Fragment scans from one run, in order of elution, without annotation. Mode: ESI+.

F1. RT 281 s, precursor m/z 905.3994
strong (>30%): 905.400
medium (5-30%): 422.186 601.241 657.262 903.523
weak (<5%): 155.106 197.138 309.223 450.104 464.237 483.238 679.327 767.458 903.573

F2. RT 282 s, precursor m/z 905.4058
strong (>30%): 905.402
medium (5-30%): 110.060 232.220 240.137 381.193 401.188 402.098 459.270 473.892 491.053 504.157 618.309 657.501 696.903

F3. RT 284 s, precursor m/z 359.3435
strong (>30%): 240.232
medium (5-30%): 241.235

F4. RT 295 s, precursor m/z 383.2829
strong (>30%): 171.137
medium (5-30%): 172.140 365.252

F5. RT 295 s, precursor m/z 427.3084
strong (>30%): 171.137
medium (5-30%): 172.140 409.281
weak (<5%): 89.059 410.284

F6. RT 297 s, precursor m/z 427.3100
strong (>30%): 171.137
medium (5-30%): 172.138 409.277
weak (<5%): 410.281

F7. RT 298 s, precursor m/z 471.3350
strong (>30%): 171.137
medium (5-30%): 172.141 453.304 454.310
weak (<5%): 133.085 471.337

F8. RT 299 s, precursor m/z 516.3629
strong (>30%): 171.136
medium (5-30%): 172.141 497.332 514.357
weak (<5%): 89.059 133.085 498.335

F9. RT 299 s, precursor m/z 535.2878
strong (>30%): 533.289 535.289
medium (5-30%): 109.064 111.081 124.081 187.147 233.021 259.205 397.248 441.288 495.301 497.348 501.288 533.357

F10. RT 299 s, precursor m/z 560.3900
strong (>30%): 171.137 558.385
medium (5-30%): 89.059 133.084 172.140 541.358 542.360
weak (<5%): 177.110 560.394

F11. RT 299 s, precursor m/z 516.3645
strong (>30%): 171.137
medium (5-30%): 172.140 497.331 514.358
weak (<5%): 89.059 133.085 498.331

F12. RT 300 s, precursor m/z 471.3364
strong (>30%): 171.137
medium (5-30%): 172.141 453.307
weak (<5%): 454.309 471.334

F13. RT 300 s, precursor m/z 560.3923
strong (>30%): 171.137 558.384
medium (5-30%): 89.058 133.085 172.140 541.358 542.360
weak (<5%): 177.110 560.394

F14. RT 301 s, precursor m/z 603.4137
strong (>30%): 171.137
medium (5-30%): 89.059 133.085 172.141 585.384 586.389 603.413
weak (<5%): 177.111

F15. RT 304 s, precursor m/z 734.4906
strong (>30%): 171.136 734.491
medium (5-30%): 89.059 133.085 172.141 717.463
weak (<5%): 177.109 343.132 718.462

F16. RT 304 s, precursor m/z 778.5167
strong (>30%): 171.137 778.519
medium (5-30%): 89.060 133.084 172.139 761.492
weak (<5%): 177.110

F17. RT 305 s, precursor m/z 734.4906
strong (>30%): 171.137 734.492
medium (5-30%): 89.059 133.085 172.140 717.465 718.461
weak (<5%): 343.135

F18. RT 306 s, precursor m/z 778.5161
strong (>30%): 171.136 778.517
medium (5-30%): 172.139 355.264 391.277
weak (<5%): 89.058 133.085 215.163 761.480

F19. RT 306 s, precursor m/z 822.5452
strong (>30%): 171.137 822.545
medium (5-30%): 172.140 177.113 307.173 391.287 805.529
weak (<5%): 89.058 125.093 133.080 215.167 433.261 439.206 515.761

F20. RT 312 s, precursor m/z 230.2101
strong (>30%): 230.208
medium (5-30%): 135.114 184.211 202.217 203.211 207.209 212.200 212.233
weak (<5%): 151.147 175.010 211.116 213.197 215.059

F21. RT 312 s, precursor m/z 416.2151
strong (>30%): 119.084
medium (5-30%): 120.088 135.078
weak (<5%): 129.055 133.063 397.308 416.215

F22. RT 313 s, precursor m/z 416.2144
strong (>30%): 119.084
medium (5-30%): 120.086 135.081
weak (<5%): 133.065 397.310

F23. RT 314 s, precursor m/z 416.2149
strong (>30%): 119.084
medium (5-30%): 120.088 135.079
weak (<5%): 161.132 398.311 399.320 416.218

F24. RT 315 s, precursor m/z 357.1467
strong (>30%): 357.145
medium (5-30%): 137.132 205.102 221.188 261.185 303.229 314.194 332.205 333.192 337.209
weak (<5%): 137.097 177.165 240.072 339.190

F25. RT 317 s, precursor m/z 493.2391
strong (>30%): 493.246
medium (5-30%): 141.091 165.092 175.145 197.165 226.957 275.080 349.244 371.264 397.311 426.143 433.211 449.161 491.314

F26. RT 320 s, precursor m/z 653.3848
strong (>30%): 117.089 335.163 336.169 341.208 342.213
medium (5-30%): 89.057 145.065 175.130 233.173 273.224 319.224 320.227 336.257 593.265

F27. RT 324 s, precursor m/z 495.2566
strong (>30%): 175.146 495.253
medium (5-30%): 119.083 129.070 133.097 151.077 184.071 217.192 235.167 295.185 356.212 375.211 435.238 493.245

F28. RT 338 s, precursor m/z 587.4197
strong (>30%): 199.168
medium (5-30%): 89.059 200.172 569.390 570.394 587.420
weak (<5%): 133.085 584.275

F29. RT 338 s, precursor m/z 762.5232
strong (>30%): 199.169 762.522
medium (5-30%): 133.085 200.173 745.489
weak (<5%): 89.059

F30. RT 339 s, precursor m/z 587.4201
strong (>30%): 199.168
medium (5-30%): 133.085 200.171 569.391 570.394 587.419
weak (<5%): 89.059 177.110 584.272

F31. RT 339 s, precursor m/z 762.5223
strong (>30%): 199.168 762.524
medium (5-30%): 89.058 133.084 177.110 200.172 745.500

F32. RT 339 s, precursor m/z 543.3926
strong (>30%): 199.168
medium (5-30%): 200.173 525.364 526.366 543.392
weak (<5%): 89.059 133.085

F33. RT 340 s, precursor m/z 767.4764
strong (>30%): 767.479
medium (5-30%): 199.168
weak (<5%): 89.060 178.114 200.173 439.285 497.305 595.334 596.330 763.521 764.525 765.397 765.529

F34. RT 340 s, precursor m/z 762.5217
strong (>30%): 199.168 762.523
medium (5-30%): 89.059 200.173 745.496
weak (<5%): 133.085 746.501

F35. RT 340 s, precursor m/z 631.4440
strong (>30%): 199.168
medium (5-30%): 133.084 200.172 613.417 631.445
weak (<5%): 89.059 614.425

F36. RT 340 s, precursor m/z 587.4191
strong (>30%): 199.169
medium (5-30%): 89.058 200.171 569.388 587.419
weak (<5%): 133.085 570.391

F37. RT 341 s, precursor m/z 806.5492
strong (>30%): 199.168 806.548
medium (5-30%): 89.060 200.171 789.527
weak (<5%): 129.069 131.081 133.083 243.293 371.249 597.134

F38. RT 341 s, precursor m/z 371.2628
strong (>30%): 121.064
medium (5-30%): 122.069 135.081 147.079 161.095 173.093 219.173 220.178 237.183 263.201 335.235 336.242 353.247 354.252

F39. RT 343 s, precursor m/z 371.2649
strong (>30%): 121.064 353.247
medium (5-30%): 122.067 135.081 147.079 161.096 173.094 201.128 201.165 219.171 237.183 249.190 335.234 336.244

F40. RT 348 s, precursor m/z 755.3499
strong (>30%): 753.369 755.349
medium (5-30%): 147.116 211.149 513.273 515.257 573.300 575.279 635.306 693.346 695.335 751.392 752.368 753.494

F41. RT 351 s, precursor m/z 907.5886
strong (>30%): 313.272 454.293
medium (5-30%): 216.061 282.276 314.274 436.277 455.298 456.303
weak (<5%): 349.223 454.235

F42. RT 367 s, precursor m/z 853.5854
strong (>30%): 853.592
medium (5-30%): 849.633
weak (<5%): 102.069 131.071 341.192 354.136 448.291 554.292 673.363 735.357 773.450 793.343 795.448 850.385

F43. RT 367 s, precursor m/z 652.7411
strong (>30%): 89.058 133.085 166.090 177.114 650.749 651.084 652.736
medium (5-30%): 87.040 188.101 210.116 221.137 247.210 451.229 646.724

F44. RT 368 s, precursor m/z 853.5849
strong (>30%): 853.589
medium (5-30%): 89.058 850.645 851.501
weak (<5%): 386.185 791.782 793.368 849.146 849.527 849.655 850.401 850.516 850.608 851.387

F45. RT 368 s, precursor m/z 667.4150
strong (>30%): 89.058 133.084 144.078 177.112 199.122 221.139 659.757 665.427 665.758 667.409
medium (5-30%): 232.128 407.203 495.260 662.067

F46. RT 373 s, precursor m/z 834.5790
strong (>30%): 227.199 834.579
medium (5-30%): 89.058 133.085 177.110 228.202 832.548 833.050
weak (<5%): 291.229 817.557

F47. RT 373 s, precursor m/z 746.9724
strong (>30%): 227.200 746.972
medium (5-30%): 89.059 133.085 177.112 228.203 247.206 291.230 729.504 744.493 744.996
weak (<5%): 87.044 121.063 221.137

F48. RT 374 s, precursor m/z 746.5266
strong (>30%): 227.200 746.527
medium (5-30%): 89.060 133.085 177.111 228.203 729.500 744.496 744.997
weak (<5%): 221.137 247.204 291.230 730.507

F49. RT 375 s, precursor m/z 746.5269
strong (>30%): 227.200 746.527
medium (5-30%): 89.059 133.085 177.111 228.203 729.502 744.497 745.000
weak (<5%): 221.136 730.504

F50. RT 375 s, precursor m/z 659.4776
strong (>30%): 227.200
medium (5-30%): 89.059 133.085 228.203 641.447 659.477
weak (<5%): 177.110 642.450

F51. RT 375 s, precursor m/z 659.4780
strong (>30%): 227.200
medium (5-30%): 89.059 133.084 177.111 228.203 641.448 642.452 659.478

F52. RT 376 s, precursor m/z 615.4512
strong (>30%): 227.200
medium (5-30%): 89.059 133.085 228.203 597.421 615.451
weak (<5%): 598.427

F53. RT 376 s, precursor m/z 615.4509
strong (>30%): 227.199
medium (5-30%): 89.059 133.084 228.203 597.421 598.425 615.451
weak (<5%): 177.110

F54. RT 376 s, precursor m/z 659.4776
strong (>30%): 227.199
medium (5-30%): 89.059 133.084 228.203 641.448 659.477
weak (<5%): 177.111 642.450

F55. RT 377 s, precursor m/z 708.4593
strong (>30%): 708.460
medium (5-30%): 705.424
weak (<5%): 89.059 133.085 177.110 227.200 228.205 507.276 705.925 706.428

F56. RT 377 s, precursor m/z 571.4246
strong (>30%): 227.199
medium (5-30%): 228.203 553.395 554.398 571.424
weak (<5%): 89.059 133.085 177.111

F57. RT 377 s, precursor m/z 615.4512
strong (>30%): 227.200
medium (5-30%): 89.059 133.085 228.204 597.421 615.451
weak (<5%): 177.111 598.425

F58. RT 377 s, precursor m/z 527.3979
strong (>30%): 227.200
medium (5-30%): 228.203 509.370 510.373 527.400
weak (<5%): 89.059 133.085

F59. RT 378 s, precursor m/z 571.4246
strong (>30%): 227.200
medium (5-30%): 228.203 553.395 554.397 571.425
weak (<5%): 89.059 133.085

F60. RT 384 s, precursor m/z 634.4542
strong (>30%): 634.453
medium (5-30%): 89.058 133.085 165.091 177.113 247.206 257.225 291.231 497.310 557.332 617.429 618.430 631.431 632.450

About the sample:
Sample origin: Homo sapiens
Mass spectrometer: maXis
Study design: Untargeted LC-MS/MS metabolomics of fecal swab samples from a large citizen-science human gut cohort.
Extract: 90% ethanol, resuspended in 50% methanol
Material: feces
Clinical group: healthy
Data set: AmericanGut3K dataset
